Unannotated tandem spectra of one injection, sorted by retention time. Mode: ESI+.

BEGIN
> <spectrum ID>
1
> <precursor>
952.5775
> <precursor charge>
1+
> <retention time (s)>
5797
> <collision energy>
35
309.270  69
312.288  123
329.404  106
415.426  53
433.664  56
478.248  60
479.186  140
521.740  89
593.419  82
654.456  103
667.585  51
743.194  49
831.052  51
832.392  352
833.408  138
848.469  85
936.460  501
937.431  1000
END

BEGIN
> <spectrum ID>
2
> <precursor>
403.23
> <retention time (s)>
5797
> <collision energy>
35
152.865  71
212.881  40
268.875  45
272.855  207
328.996  1000
360.903  127
385.292  77
END

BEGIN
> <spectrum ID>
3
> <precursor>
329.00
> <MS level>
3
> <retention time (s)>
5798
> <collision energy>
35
83.090  1000
156.898  155
184.743  65
213.370  524
216.750  256
258.964  70
268.600  134
272.962  96
END

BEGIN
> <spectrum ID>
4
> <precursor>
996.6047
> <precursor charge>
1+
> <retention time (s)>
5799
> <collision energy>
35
311.241  59
329.333  77
373.219  46
441.061  72
477.243  250
485.249  63
521.007  43
551.723  48
699.429  76
743.523  141
875.304  334
935.619  89
978.815  302
979.451  1000
END

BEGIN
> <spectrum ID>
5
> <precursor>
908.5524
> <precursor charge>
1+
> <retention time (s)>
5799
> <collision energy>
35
329.363  52
373.253  99
415.489  55
441.295  48
477.155  85
683.332  69
769.246  63
787.195  542
803.413  79
873.373  44
891.319  1000
END

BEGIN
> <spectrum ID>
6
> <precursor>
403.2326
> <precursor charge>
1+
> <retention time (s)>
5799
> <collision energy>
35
268.872  64
272.851  146
328.915  1000
361.161  58
385.230  48
END

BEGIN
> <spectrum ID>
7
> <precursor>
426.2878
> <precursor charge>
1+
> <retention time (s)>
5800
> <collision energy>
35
160.925  76
183.167  110
212.899  78
243.263  81
332.216  250
361.413  70
364.832  187
366.354  365
367.267  112
370.159  110
373.891  95
380.172  288
382.102  84
384.243  94
390.914  143
395.339  113
408.120  1000
409.434  394
END

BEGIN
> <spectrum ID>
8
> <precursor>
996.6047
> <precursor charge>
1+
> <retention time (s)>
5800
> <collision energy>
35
306.818  55
309.156  66
329.099  236
397.413  72
477.304  274
522.006  54
564.896  65
567.118  58
725.964  85
727.561  78
785.082  68
787.300  60
873.951  65
875.323  505
876.403  283
925.607  80
979.332  1000
980.323  698
END

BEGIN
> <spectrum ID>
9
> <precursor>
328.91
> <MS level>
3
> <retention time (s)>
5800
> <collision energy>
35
217.020  604
268.821  246
272.991  1000
END

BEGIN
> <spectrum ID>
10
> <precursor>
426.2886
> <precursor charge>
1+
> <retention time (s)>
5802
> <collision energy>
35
211.036  74
229.224  81
243.214  110
281.206  125
282.230  73
319.150  166
326.707  106
328.160  86
339.279  204
357.223  255
365.374  317
366.318  501
377.179  92
383.359  72
390.814  185
396.297  78
408.146  1000
409.000  133
END

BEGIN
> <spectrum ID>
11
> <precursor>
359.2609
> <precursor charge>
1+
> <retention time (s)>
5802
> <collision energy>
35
247.246  71
251.288  274
265.268  126
315.205  57
341.361  1000
END

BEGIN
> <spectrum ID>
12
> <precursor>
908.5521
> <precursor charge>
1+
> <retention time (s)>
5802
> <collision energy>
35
329.210  100
373.211  56
477.295  56
787.173  372
788.324  428
847.083  65
891.326  693
892.298  1000
END

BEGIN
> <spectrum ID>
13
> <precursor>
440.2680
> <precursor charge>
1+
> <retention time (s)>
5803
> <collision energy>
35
133.001  155
137.130  192
139.051  167
141.121  95
167.045  159
181.066  160
211.122  119
241.167  111
245.008  119
346.116  287
350.100  160
353.231  215
384.296  223
386.924  208
408.406  208
421.333  183
422.189  1000
423.275  630
END

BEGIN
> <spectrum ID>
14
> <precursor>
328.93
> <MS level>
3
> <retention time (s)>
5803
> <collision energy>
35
156.984  83
212.759  866
216.930  406
269.054  294
272.975  1000
END

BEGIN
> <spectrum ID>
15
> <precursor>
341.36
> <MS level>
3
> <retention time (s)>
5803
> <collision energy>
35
121.066  286
134.957  187
144.996  88
149.292  106
151.191  54
158.971  204
172.998  248
187.097  144
199.034  65
201.141  106
233.268  314
235.421  56
247.371  258
251.372  1000
285.138  76
299.041  76
323.362  174
END

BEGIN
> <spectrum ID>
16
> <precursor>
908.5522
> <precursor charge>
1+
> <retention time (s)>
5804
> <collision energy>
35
325.212  70
329.221  135
330.303  45
373.139  62
416.064  69
477.475  85
478.269  158
507.006  49
567.213  62
654.241  52
683.440  62
786.579  82
787.516  255
788.368  511
804.697  52
848.355  59
891.657  372
892.477  1000
END

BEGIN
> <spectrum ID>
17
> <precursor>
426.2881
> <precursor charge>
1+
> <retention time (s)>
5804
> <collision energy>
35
211.151  176
247.880  89
266.958  173
271.105  69
275.172  160
339.397  134
340.402  122
348.222  128
355.401  131
363.256  126
365.723  671
366.377  872
380.468  112
382.374  69
385.044  70
390.995  167
408.091  1000
409.765  180
END

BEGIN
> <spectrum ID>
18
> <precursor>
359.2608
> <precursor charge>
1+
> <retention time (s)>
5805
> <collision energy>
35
251.285  357
265.220  146
323.384  61
341.264  1000
END

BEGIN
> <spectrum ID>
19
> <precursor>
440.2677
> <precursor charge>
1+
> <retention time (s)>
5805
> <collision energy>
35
147.110  97
187.153  146
197.229  84
242.063  112
261.272  55
263.273  65
309.228  140
353.288  145
360.756  120
371.238  73
390.968  106
394.029  134
395.403  66
404.054  100
408.672  114
421.478  377
422.211  1000
423.222  85
END

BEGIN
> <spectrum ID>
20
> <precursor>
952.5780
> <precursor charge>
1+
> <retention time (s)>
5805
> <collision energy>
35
328.352  116
329.224  208
331.195  136
353.354  85
357.035  187
358.310  119
416.094  75
478.311  140
479.289  153
523.187  106
568.392  75
594.444  106
743.606  133
744.723  91
832.263  1000
833.404  618
936.381  851
937.549  857
END

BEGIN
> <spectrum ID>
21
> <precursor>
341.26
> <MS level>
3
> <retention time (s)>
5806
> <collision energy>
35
108.933  323
110.987  61
121.052  202
135.059  370
149.180  46
159.082  321
161.066  61
172.924  456
187.110  262
191.215  86
233.195  952
234.852  49
247.283  399
251.223  946
259.127  105
282.503  70
286.084  97
323.257  1000
END

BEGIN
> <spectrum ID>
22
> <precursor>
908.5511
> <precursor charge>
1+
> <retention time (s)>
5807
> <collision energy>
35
329.199  150
330.315  112
464.426  50
477.285  58
478.332  43
522.141  63
683.650  49
684.414  48
700.361  63
743.284  40
744.420  60
760.090  48
787.265  385
788.346  723
873.643  68
891.413  472
892.421  1000
END

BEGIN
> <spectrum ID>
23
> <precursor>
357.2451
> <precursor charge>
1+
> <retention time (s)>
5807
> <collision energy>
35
247.228  82
251.292  310
265.163  175
341.260  1000
END

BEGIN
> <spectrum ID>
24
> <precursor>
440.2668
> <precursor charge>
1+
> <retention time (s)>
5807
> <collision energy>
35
156.995  114
191.154  87
218.981  67
227.028  74
277.215  107
294.206  138
295.151  97
351.410  140
353.182  198
387.451  94
391.452  64
395.164  71
404.246  181
405.152  139
409.303  66
421.449  230
422.227  1000
423.280  118
END

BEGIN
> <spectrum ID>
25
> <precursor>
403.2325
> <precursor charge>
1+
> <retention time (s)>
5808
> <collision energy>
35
272.778  45
273.932  85
329.004  203
330.029  1000
337.374  58
355.045  117
362.000  76
373.215  46
386.205  64
386.922  46
END

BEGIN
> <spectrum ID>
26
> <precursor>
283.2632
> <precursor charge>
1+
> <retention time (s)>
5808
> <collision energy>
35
108.925  75
115.041  74
121.077  79
135.171  150
136.822  55
149.022  108
151.070  46
163.094  59
177.106  111
181.202  43
182.895  98
190.891  80
207.070  44
225.171  135
239.146  88
241.966  45
247.245  475
265.266  1000
END

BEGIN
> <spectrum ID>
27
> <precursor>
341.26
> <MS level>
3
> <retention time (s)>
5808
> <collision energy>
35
106.792  116
108.737  107
119.006  77
121.211  216
132.786  163
134.963  244
148.996  125
159.073  130
173.231  254
183.042  74
187.116  341
201.050  110
233.172  729
247.183  332
251.434  1000
259.223  67
287.227  68
323.161  576
END

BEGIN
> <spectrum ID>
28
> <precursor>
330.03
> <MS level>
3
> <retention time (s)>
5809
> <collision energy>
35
186.241  123
213.267  1000
268.976  487
270.246  367
272.723  249
274.127  657
319.155  122
END

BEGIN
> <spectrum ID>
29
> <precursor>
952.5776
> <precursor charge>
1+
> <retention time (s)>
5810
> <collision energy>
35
329.289  130
373.220  48
477.341  148
611.258  41
727.445  117
743.500  57
831.367  465
934.819  161
935.530  1000
END

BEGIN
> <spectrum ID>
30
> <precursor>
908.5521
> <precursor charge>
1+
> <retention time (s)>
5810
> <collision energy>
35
313.187  41
329.148  100
330.347  167
373.231  71
478.208  91
533.483  44
567.566  92
576.306  55
613.074  68
684.315  66
699.501  54
700.711  86
788.371  302
789.458  566
848.269  52
854.492  42
892.249  432
893.408  1000
END

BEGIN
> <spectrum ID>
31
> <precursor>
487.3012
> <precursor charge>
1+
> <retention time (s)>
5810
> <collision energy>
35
217.217  61
295.119  60
327.127  83
369.367  91
373.081  138
400.965  65
403.253  254
429.959  155
430.932  147
434.049  219
441.134  1000
442.206  67
445.164  165
451.261  133
455.456  203
456.324  104
469.431  410
470.855  81
END

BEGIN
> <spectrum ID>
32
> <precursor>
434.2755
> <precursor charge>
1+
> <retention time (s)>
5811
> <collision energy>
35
328.799  133
402.986  1000
END

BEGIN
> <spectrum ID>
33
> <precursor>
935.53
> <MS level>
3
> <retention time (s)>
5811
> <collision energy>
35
329.387  386
445.344  90
447.691  258
477.218  216
489.304  445
503.225  86
507.388  89
591.380  96
743.415  96
744.951  77
803.439  180
831.430  1000
847.233  384
929.160  57
END

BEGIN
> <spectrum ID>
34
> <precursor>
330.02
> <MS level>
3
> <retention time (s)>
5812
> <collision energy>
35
103.130  73
212.428  79
213.647  202
217.013  133
269.208  838
269.913  151
273.789  1000
END

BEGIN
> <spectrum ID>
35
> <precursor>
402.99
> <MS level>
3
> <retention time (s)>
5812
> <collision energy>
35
180.896  112
212.730  61
268.725  83
328.862  1000
343.267  82
361.162  385
END

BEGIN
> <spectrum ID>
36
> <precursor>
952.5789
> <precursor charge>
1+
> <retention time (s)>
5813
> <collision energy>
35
329.167  53
373.247  52
396.936  40
477.325  88
520.906  42
593.108  42
697.359  83
831.322  353
891.610  77
935.266  1000
END

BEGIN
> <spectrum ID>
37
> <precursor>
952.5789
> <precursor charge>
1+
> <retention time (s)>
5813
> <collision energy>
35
329.100  155
353.245  53
477.427  90
478.205  55
727.437  97
831.505  180
832.289  318
847.819  45
935.319  301
936.370  1000
937.202  47
END

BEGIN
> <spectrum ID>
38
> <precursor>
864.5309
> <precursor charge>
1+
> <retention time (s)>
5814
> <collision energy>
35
329.205  40
419.377  78
461.098  44
477.185  161
489.097  51
533.208  77
572.917  63
639.279  107
653.347  58
699.688  59
742.947  262
743.578  407
788.554  40
803.171  110
847.373  1000
END

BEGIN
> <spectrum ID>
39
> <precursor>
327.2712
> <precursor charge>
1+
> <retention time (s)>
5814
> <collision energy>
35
214.145  77
240.176  46
250.142  75
279.258  41
282.291  69
297.213  53
310.286  1000
END

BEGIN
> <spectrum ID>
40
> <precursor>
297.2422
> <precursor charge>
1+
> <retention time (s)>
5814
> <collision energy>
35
139.005  124
196.981  66
203.116  46
239.265  139
279.175  1000
END

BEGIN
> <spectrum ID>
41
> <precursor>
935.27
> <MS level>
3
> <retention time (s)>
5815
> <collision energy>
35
433.406  593
786.196  1000
END

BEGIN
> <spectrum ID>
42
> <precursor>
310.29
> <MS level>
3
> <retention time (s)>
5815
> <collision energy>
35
129.121  146
130.124  133
141.108  103
155.131  110
155.990  96
170.175  77
173.924  70
184.023  90
214.091  95
228.173  92
240.125  68
240.932  112
242.182  211
254.056  82
268.164  139
281.681  138
282.355  804
292.227  1000
END

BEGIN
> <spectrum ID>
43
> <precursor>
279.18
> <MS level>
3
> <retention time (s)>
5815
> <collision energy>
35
94.958  46
96.951  155
108.939  70
120.988  133
123.124  65
126.942  60
149.141  45
150.968  94
154.729  41
162.981  50
183.090  228
203.267  226
205.456  78
219.214  61
221.193  1000
237.074  196
243.261  88
261.203  504
END

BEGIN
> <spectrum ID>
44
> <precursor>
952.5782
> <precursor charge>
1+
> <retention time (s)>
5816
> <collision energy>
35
329.352  138
357.441  66
463.098  55
476.935  112
520.003  56
521.518  48
523.050  54
567.307  94
595.279  75
611.291  73
653.227  57
727.473  112
786.960  54
831.394  598
890.908  55
891.576  61
935.371  1000
END

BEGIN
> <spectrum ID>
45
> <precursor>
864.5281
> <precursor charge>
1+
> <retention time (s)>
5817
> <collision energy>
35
329.241  89
477.285  82
639.373  61
743.359  476
847.269  1000
END

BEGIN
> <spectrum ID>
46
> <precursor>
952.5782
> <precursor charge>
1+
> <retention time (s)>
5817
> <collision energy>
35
416.512  42
523.128  57
727.239  63
785.562  55
831.267  89
832.159  495
848.343  42
892.300  95
935.513  252
936.409  1000
END

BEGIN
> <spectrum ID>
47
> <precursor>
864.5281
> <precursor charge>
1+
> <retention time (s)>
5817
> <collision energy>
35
329.339  83
477.290  54
567.168  47
639.631  48
743.242  469
744.276  555
847.368  875
848.285  1000
END

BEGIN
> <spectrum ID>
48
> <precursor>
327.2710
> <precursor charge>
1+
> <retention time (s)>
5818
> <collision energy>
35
142.885  48
186.170  44
213.114  61
214.257  83
228.263  46
282.809  42
292.305  107
296.798  54
310.254  1000
END

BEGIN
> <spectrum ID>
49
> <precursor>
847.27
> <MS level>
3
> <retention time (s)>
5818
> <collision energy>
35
308.946  278
314.502  138
339.047  212
462.790  372
477.496  510
556.790  287
611.204  82
639.708  286
647.587  138
699.703  230
743.389  1000
746.653  650
END

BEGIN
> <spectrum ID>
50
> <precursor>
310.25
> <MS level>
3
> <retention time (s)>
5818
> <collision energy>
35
128.961  271
129.987  55
143.751  55
155.006  139
156.011  146
158.267  94
199.192  48
199.871  76
202.050  77
248.210  54
250.227  52
254.047  47
268.173  234
281.047  100
282.229  587
286.566  51
292.322  1000
300.166  46
END

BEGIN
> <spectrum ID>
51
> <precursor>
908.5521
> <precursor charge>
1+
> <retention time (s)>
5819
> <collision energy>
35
329.298  127
477.283  123
697.096  45
699.214  43
787.275  501
803.369  43
846.965  45
891.342  1000
END

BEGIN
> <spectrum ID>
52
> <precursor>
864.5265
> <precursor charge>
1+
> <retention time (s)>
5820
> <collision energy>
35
329.227  95
477.214  87
521.085  42
639.353  71
655.185  52
743.309  573
847.312  1000
END

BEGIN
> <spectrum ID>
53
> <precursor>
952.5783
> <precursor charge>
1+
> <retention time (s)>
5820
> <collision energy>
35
330.240  86
415.327  47
477.140  46
478.404  52
529.508  45
567.217  72
567.985  67
727.401  130
728.302  73
831.435  147
832.339  509
848.505  60
892.382  50
918.469  45
921.947  40
935.333  398
936.359  1000
937.068  131
END

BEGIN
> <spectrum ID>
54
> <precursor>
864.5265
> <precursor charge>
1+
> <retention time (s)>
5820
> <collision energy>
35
329.278  88
373.240  40
374.207  40
477.138  80
639.280  94
743.286  371
744.397  409
847.335  1000
848.368  662
END

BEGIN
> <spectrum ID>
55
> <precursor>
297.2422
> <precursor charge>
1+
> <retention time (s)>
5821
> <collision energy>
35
138.993  93
197.078  111
239.142  181
279.119  1000
END

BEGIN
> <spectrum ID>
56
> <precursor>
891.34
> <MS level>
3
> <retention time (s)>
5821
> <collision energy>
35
261.694  1000
END

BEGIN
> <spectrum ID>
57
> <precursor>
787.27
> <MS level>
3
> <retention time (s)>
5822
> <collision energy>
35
225.071  803
269.308  208
277.010  89
292.014  107
295.191  241
401.022  261
447.081  70
680.746  172
683.359  1000
743.525  161
END

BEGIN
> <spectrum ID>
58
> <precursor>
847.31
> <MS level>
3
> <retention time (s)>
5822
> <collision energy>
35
329.539  539
375.078  498
387.177  92
397.324  113
443.589  272
521.237  564
552.257  347
638.947  513
639.551  229
645.029  124
699.854  155
742.765  188
743.389  1000
759.109  473
802.557  175
803.500  375
END

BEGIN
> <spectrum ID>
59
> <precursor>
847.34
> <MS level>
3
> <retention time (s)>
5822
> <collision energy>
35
313.238  69
329.531  190
353.348  76
399.133  55
477.192  148
485.716  50
639.493  52
653.360  69
655.180  92
741.226  165
743.339  1000
803.340  89
END

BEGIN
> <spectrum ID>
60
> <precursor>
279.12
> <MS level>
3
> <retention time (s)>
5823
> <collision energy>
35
82.861  160
95.128  74
109.127  113
122.871  87
135.093  161
137.011  125
149.222  129
150.910  207
153.200  72
168.882  118
182.994  248
203.256  321
219.253  75
221.246  854
225.478  80
237.067  625
243.293  271
261.243  1000
END

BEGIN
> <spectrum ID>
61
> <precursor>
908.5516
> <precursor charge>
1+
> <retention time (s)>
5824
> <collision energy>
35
329.185  154
683.357  65
787.333  306
803.295  55
891.337  1000
END

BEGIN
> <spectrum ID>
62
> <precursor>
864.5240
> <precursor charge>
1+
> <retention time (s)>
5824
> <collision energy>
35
329.259  119
415.115  41
477.417  72
521.218  46
639.232  69
743.311  590
744.446  421
847.284  1000
848.376  798
END

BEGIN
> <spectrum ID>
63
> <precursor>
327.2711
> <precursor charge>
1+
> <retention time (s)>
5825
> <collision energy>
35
250.189  94
282.110  93
292.300  49
297.209  56
310.191  1000
END

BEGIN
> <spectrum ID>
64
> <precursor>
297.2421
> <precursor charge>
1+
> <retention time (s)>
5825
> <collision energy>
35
138.974  64
197.008  109
211.254  43
239.171  156
279.178  1000
END

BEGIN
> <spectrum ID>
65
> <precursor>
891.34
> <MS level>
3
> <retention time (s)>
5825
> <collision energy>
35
313.472  225
329.169  364
357.266  349
374.875  223
397.519  133
399.271  214
415.444  598
445.035  789
477.562  804
479.431  304
595.370  492
611.138  727
683.445  79
787.177  1000
847.556  189
END

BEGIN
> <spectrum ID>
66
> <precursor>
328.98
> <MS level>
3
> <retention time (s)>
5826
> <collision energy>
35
212.787  422
217.026  192
259.033  65
268.441  95
269.056  533
272.823  1000
END

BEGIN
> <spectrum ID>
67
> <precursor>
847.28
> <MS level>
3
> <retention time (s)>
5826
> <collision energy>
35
293.086  221
306.753  326
327.131  517
329.342  190
359.108  774
415.390  170
505.144  339
655.299  126
740.977  191
743.361  1000
759.396  452
END

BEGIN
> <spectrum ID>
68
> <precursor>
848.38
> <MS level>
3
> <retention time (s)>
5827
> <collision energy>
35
312.187  68
329.151  276
353.265  68
354.306  64
400.354  110
432.923  63
477.310  109
478.474  119
523.229  173
551.307  96
555.642  103
568.022  202
639.356  347
743.203  1000
744.235  678
759.463  184
760.387  240
829.169  93
END

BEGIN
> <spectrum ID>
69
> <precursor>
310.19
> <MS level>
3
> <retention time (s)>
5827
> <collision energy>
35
111.124  74
128.792  339
130.002  177
142.252  105
155.208  199
156.106  113
170.016  115
183.102  153
196.621  199
214.118  186
226.822  141
227.838  132
240.321  96
254.194  210
268.304  321
281.527  73
282.287  1000
292.199  839
END

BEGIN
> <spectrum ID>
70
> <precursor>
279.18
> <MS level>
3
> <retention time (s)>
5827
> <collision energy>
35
95.160  92
97.005  179
99.168  125
123.152  122
132.469  73
133.139  111
140.143  68
165.042  130
172.868  90
179.249  128
182.900  414
193.231  179
197.242  131
203.243  301
221.247  466
235.248  123
237.169  302
261.124  1000
END

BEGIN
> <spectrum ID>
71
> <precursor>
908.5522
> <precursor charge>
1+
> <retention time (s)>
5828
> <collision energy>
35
329.152  91
373.272  52
477.290  127
655.264  48
683.136  103
787.260  654
891.353  1000
END

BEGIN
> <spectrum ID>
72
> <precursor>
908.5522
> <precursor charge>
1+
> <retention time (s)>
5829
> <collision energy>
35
329.311  91
330.314  68
477.212  47
478.105  112
522.085  56
684.384  45
787.261  460
788.411  491
848.445  48
891.353  537
892.339  1000
END

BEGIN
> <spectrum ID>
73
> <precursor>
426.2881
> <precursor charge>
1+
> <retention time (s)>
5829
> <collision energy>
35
135.083  119
169.021  130
172.922  122
270.254  150
281.263  389
298.227  103
314.181  217
332.318  146
349.286  109
357.068  429
365.862  541
369.132  166
373.225  104
389.914  459
396.211  119
399.083  99
407.488  646
408.283  1000
END

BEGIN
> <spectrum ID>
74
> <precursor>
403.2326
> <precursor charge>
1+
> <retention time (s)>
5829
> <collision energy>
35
153.013  62
268.883  73
273.052  124
329.064  1000
361.058  184
385.326  97
END

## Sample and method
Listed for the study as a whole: food metagenome, blank sample
MS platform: LTQ-FT (Thermo Fisher Scientific)
Sample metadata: organism: food metagenome; food: Yogurt
Study: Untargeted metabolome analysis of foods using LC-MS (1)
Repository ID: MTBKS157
